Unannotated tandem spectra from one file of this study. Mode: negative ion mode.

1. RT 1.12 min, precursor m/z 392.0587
m/z 117.9443:365  124.0153:404  138.0861:413  142.8992:360  167.0212:2678  183.0161:603  183.1613:373  189.0031:5463  202.0487:7460  224.0176:490  245.0548:1965  267.0363:3991  299.2467:441  306.8692:384  349.0519:2052  392.0592:9999

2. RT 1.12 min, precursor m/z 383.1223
m/z 163.0399:370  167.0214:249  180.0668:9999  183.0159:226  202.0487:3728  323.0645:292  383.1227:5947

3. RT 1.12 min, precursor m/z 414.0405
m/z 71.0336:914  75.0265:870  92.9281:5756  94.9252:4606  135.1615:880  152.8837:883  168.0245:898  202.0486:2783  238.0243:1359  266.0512:882  315.0452:1377  332.1025:1333  414.0410:9999

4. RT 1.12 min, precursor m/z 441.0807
m/z 167.0211:445  180.0667:3186  183.0168:368  189.0027:392  202.0487:1526  238.0255:9999  260.0067:1434  315.0323:1546  323.0668:346  335.1262:275  338.0332:325  339.8967:315  352.2994:287  354.7836:304  381.0116:412  405.1053:821

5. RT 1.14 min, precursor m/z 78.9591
m/z 78.9189:2325  78.9591:9999

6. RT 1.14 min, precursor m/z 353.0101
m/z 92.9281:701  94.9252:675  152.9445:383  189.0027:1017  192.9579:225  194.9555:4587  211.9680:491  212.8992:282  234.8594:480  236.8569:340  237.0364:809  252.9151:252  263.0016:3899  265.0313:9999  270.8578:498  270.9252:652  271.0068:1328  271.0234:347  309.0208:8271  310.9071:486  334.9848:1001  353.0132:8031

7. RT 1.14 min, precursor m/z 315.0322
m/z 92.9281:7123  94.9251:1238  102.9390:1263  121.0269:1079  166.2106:1213  167.0211:1583  189.0033:9999  210.9518:1431  219.8457:1979  228.9955:1633  232.9991:7333  254.8653:1268  315.0327:4599

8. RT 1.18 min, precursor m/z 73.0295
m/z 73.0295:9999

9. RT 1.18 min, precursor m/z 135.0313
m/z 92.0255:2138  135.0313:9999

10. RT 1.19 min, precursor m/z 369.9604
m/z 167.0212:2973  215.0016:9999  245.0643:1418  280.7362:1814  281.9802:2254  288.0761:5146  325.9696:1854

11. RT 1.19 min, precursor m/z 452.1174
m/z 81.9057:895  92.9280:1465  113.0246:947  158.9020:834  168.1533:869  198.0676:838  244.2483:945  250.8213:1034  265.0161:903  288.0777:1176  312.7034:893  348.0706:9999  384.1787:856

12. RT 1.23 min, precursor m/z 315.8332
m/z 219.8456:9999  243.8804:544  255.9892:669  279.8569:4460

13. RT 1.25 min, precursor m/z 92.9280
m/z 92.9280:9999

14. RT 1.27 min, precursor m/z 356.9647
m/z 59.0140:284  150.9478:207  167.0213:234  192.9587:9999  217.0034:1822  266.9976:1454  274.9631:325  299.0683:210  338.9825:400

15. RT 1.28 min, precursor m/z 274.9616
m/z 92.9280:682  116.9287:575  150.9480:609  192.9586:9999  214.8967:252  217.0029:408

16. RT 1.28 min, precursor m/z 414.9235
m/z 69.0914:644  79.9921:632  86.0170:677  92.9282:2663  94.9254:1087  96.9501:660  134.0961:638  135.1138:674  140.1640:684  154.0284:749  167.0212:856  168.9142:5571  183.0158:1048  192.9586:9999  250.9175:1915

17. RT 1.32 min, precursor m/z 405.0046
m/z 52.9044:1227  59.0140:1023  94.0902:1093  116.9726:1802  190.9607:9999  205.0039:1205  214.8103:953  240.9638:1210  247.0142:1260  323.0032:6401  340.2439:997  344.9810:1788  345.1156:1148  362.9928:2240

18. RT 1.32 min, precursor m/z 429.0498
m/z 59.0138:1175  94.9253:2235  116.9730:1077  141.0170:1421  160.9992:2341  162.9961:1880  215.0053:9652  265.0437:2398  270.9209:1000  302.9297:2353  303.0175:2043  347.0473:9999

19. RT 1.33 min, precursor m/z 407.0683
m/z 94.9253:776  103.0404:1629  108.0066:712  116.9727:2932  120.0331:752  150.9479:993  160.9988:9999  176.9634:1498  185.0434:1739  192.9585:985  215.0056:1026  227.7591:726  236.9851:877  243.0624:1394  281.0114:1753  335.3948:817

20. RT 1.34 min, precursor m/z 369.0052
m/z 114.9517:935  128.8991:201  138.9516:198  153.9993:150  156.9625:418  167.9784:390  168.9142:222  183.9731:322  185.9886:228  204.8814:165  205.0095:173  207.0257:479  209.0048:427  211.9679:299  222.9840:273  223.0208:271  225.0358:830  228.8428:136  228.9259:133  234.9843:221  235.0190:146  235.9914:176  237.0362:418  248.9630:200  248.9999:159  251.0153:2690  264.0237:166  267.0099:150  276.9946:173  281.0264:857  286.8875:262  295.0052:699  296.0130:159  308.0145:196  311.7031:135  369.0058:9999

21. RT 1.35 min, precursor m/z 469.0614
m/z 59.0140:1846  81.0227:588  82.0989:548  85.8859:565  92.9282:723  141.0171:9999  152.9441:510  174.9929:1498  201.0083:2544  222.9686:760  223.0204:1448  235.8119:515  261.0295:3493  303.7786:552  304.8278:589  305.0211:945  305.0554:2868  310.9327:1068  316.9219:577

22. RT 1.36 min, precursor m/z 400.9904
m/z 94.9251:1221  104.9747:862  111.0205:1228  150.9478:4636  154.9411:3484  160.9984:1310  174.9927:1990  186.1723:913  192.9586:8510  197.7638:811  199.9882:2275  201.0079:1871  207.9926:5517  236.9443:2489  236.9846:9999  261.0296:3152  269.0100:1106  292.9662:1997  318.9842:1903  341.0310:6215

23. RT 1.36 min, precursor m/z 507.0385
m/z 65.9473:549  72.9586:520  92.9281:1033  95.0099:569  103.0406:706  154.9603:622  160.9992:831  168.1609:464  174.9926:2097  198.9914:674  201.0083:2137  217.0032:3977  256.9955:951  261.0291:9999  283.0110:845  343.0327:2457  456.2420:686  494.8110:573  504.2306:569

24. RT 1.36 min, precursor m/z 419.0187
m/z 69.9290:250  92.9281:863  131.0698:327  160.9983:313  174.9928:1095  201.0081:541  217.0024:313  254.8824:391  254.9659:461  255.0113:317  261.0296:698  290.9703:820  315.9713:384  332.9820:9999  358.9974:1306  377.0101:348

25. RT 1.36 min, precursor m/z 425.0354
m/z 57.9979:360  103.0402:660  174.9926:4587  201.0082:3703  217.0029:3691  219.0186:345  256.9960:472  261.0291:9999  283.0109:592  289.7320:403  338.9961:289  343.0336:502

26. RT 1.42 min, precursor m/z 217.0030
m/z 59.0139:9999  96.9602:210  174.9926:4731  217.0031:9149

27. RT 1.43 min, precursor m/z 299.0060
m/z 59.0139:1900  174.9926:1207  217.0031:9999

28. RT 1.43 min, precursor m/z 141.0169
m/z 59.0138:9999  141.0170:803

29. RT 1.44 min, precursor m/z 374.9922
m/z 59.0139:1412  174.9926:953  217.0031:9999  331.0059:289  374.9929:1417

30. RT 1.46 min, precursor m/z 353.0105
m/z 194.9286:578  194.9557:2295  211.9543:218  211.9680:333  221.0298:331  237.0365:982  252.9153:203  263.0017:4616  265.0312:9999  270.9267:953  271.0064:437  271.0245:394  309.0210:8813  310.9055:276  325.0023:229  334.9864:1158  353.0100:9906

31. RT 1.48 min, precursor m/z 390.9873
m/z 61.9564:1268  118.0241:1274  167.9716:1507  168.9146:1238  183.8093:1295  185.0427:1432  192.9576:1650  211.9684:1422  217.0030:2384  234.9839:5366  251.0153:2110  265.3345:1177  271.0253:1182  274.9768:1357  291.0077:5439  295.0055:2318  316.9873:4143  390.9875:9999

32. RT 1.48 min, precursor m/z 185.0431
m/z 59.0139:1706  103.0400:9999  185.0432:580

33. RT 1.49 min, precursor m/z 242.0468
m/z 57.9286:220  59.0139:425  61.9884:232  64.0405:227  73.0118:9999  85.0143:240  94.0644:206  103.0402:947  116.0716:221  142.9675:343  160.0439:5956  169.9787:235  184.8948:447  202.9049:419  221.8424:359  242.0476:510

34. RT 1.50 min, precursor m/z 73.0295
m/z 73.0295:9999

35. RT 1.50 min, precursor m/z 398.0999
m/z 67.0127:2365  96.0612:2834  105.8997:2485  153.8578:2654  203.0838:2951  231.9124:2455  340.1418:9999  362.1237:3232  398.0996:4382

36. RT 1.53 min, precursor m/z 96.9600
m/z 78.9591:178  96.9600:9999

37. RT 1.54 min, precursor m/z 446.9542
m/z 68.0133:601  96.9600:893  118.9697:2724  190.0500:862  200.9451:9999  201.0256:2278  217.0030:1416  219.2646:664  245.0933:945  267.0751:2381  282.9470:8427  288.0184:1036  305.0450:1980  348.0412:810  364.9522:1248  369.1447:765

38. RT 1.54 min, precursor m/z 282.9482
m/z 59.0139:2152  78.9590:205  118.9423:377  118.9696:441  200.9451:9999  282.9474:577

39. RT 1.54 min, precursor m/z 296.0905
m/z 57.9548:3686  73.9213:3606  79.0862:3698  164.0580:9999  203.9456:3845  214.8965:8241  260.8743:6298

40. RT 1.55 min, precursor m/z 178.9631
m/z 59.0138:486  96.9601:9999  158.9513:426
